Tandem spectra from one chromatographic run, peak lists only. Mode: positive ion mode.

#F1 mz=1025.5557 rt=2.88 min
Tall (> 30 %): 342.184 / 373.176 / 455.267 / 583.324 / 781.454 / 827.435 / 828.437
Medium (5–30 %): 120.080 / 199.146 / 217.136 / 245.118 / 343.184 / 356.141 / 427.276 / 456.271 / 472.298 / 486.273 / 555.330 / 584.325 / 653.407 / 654.403 / 782.452

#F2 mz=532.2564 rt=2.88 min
Tall (> 30 %): 127.087 / 155.081 / 229.155
Medium (5–30 %): 128.088 / 171.079 / 171.150 / 183.149 / 199.134 / 200.095 / 217.134 / 245.125 / 265.127 / 332.170 / 368.658 / 384.665 / 396.214 / 410.203 / 410.698 / 419.219 / 419.704 / 420.726 / 532.263

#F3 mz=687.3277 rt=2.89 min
Tall (> 30 %): 229.155
Medium (5–30 %): 70.061 / 120.080 / 157.095 / 167.083 / 185.093 / 189.091 / 212.104 / 213.096 / 217.082 / 230.157 / 235.113 / 251.152 / 288.116 / 309.146 / 314.146 / 326.172 / 331.166 / 380.176 / 428.215 / 440.258 / 534.220

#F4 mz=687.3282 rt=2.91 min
Tall (> 30 %): 217.084 / 229.155
Medium (5–30 %): 70.062 / 120.081 / 157.092 / 167.080 / 171.076 / 183.150 / 185.093 / 212.105 / 223.154 / 230.158 / 235.114 / 288.119 / 304.155 / 309.146 / 440.248 / 534.223 / 647.307
Short (≤ 5 %): 189.084 / 238.120 / 251.145

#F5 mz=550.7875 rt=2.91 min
Tall (> 30 %): 230.113 / 337.224
Medium (5–30 %): 70.063 / 136.075 / 155.082 / 183.149 / 197.124 / 211.143 / 213.088 / 217.134 / 229.154 / 231.111 / 235.144 / 236.146 / 240.174 / 245.126 / 252.134 / 263.142 / 285.200 / 338.225 / 365.216 / 399.206

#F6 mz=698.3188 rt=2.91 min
Tall (> 30 %): 189.087 / 217.083 / 229.160
Medium (5–30 %): 110.065 / 120.080 / 226.120 / 244.116 / 245.111 / 251.127 / 269.111 / 277.122 / 288.124 / 374.913 / 404.170 / 424.224 / 462.230 / 470.713 / 489.215 / 575.305 / 592.275 / 652.201 / 669.273

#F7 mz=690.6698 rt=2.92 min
Tall (> 30 %): 229.153
Medium (5–30 %): 70.061 / 110.070 / 178.129 / 212.113 / 213.125 / 217.084 / 223.156 / 226.117 / 230.157 / 231.168 / 251.149 / 266.137 / 269.104 / 288.129 / 331.168 / 380.170 / 428.219 / 439.294 / 440.264 / 461.286 / 534.222

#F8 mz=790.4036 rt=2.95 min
Tall (> 30 %): 229.155 / 233.128 / 261.118 / 383.227
Medium (5–30 %): 120.082 / 155.081 / 217.128 / 230.159 / 234.137 / 244.127 / 262.123 / 263.140 / 286.176 / 337.228 / 360.080 / 384.235 / 505.236 / 530.294 / 531.304 / 552.285 / 627.343 / 790.407

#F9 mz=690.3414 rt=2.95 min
Tall (> 30 %): 223.157 / 229.156 / 251.152 / 428.210
Medium (5–30 %): 70.065 / 120.079 / 183.145 / 195.109 / 211.139 / 212.111 / 217.081 / 230.132 / 278.152 / 331.159 / 332.161 / 342.230 / 380.182 / 395.214 / 429.223 / 430.213 / 439.288 / 526.254

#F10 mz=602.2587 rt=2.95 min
Tall (> 30 %): 217.134 / 245.128
Medium (5–30 %): 116.070 / 137.078 / 167.079 / 183.152 / 188.142 / 199.077 / 211.141 / 215.085 / 218.138 / 219.146 / 227.096 / 229.152 / 257.095 / 263.140 / 312.135 / 326.214 / 340.135 / 455.270 / 457.176 / 547.263

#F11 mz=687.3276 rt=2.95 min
Tall (> 30 %): 229.154
Medium (5–30 %): 120.087 / 166.058 / 189.088 / 211.153 / 212.111 / 223.157 / 230.155 / 234.112 / 245.130 / 251.153 / 269.114 / 296.233 / 314.136 / 323.179 / 367.239 / 380.158 / 428.215 / 439.296 / 476.274 / 485.722 / 619.272

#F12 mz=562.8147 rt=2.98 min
Tall (> 30 %): 120.081 / 171.149 / 199.111 / 217.137 / 227.104 / 245.124 / 342.185 / 344.186 / 455.272
Medium (5–30 %): 70.061 / 136.074 / 195.110 / 214.146 / 229.118 / 247.142 / 330.218 / 358.210 / 359.209 / 427.274 / 428.273 / 456.262 / 472.289

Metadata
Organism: Pseudomonas aeruginosa
Mass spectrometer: microTOF LC
Sample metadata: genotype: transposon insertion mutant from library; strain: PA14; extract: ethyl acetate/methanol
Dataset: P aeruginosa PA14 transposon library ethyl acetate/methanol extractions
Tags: proteomics
Accession: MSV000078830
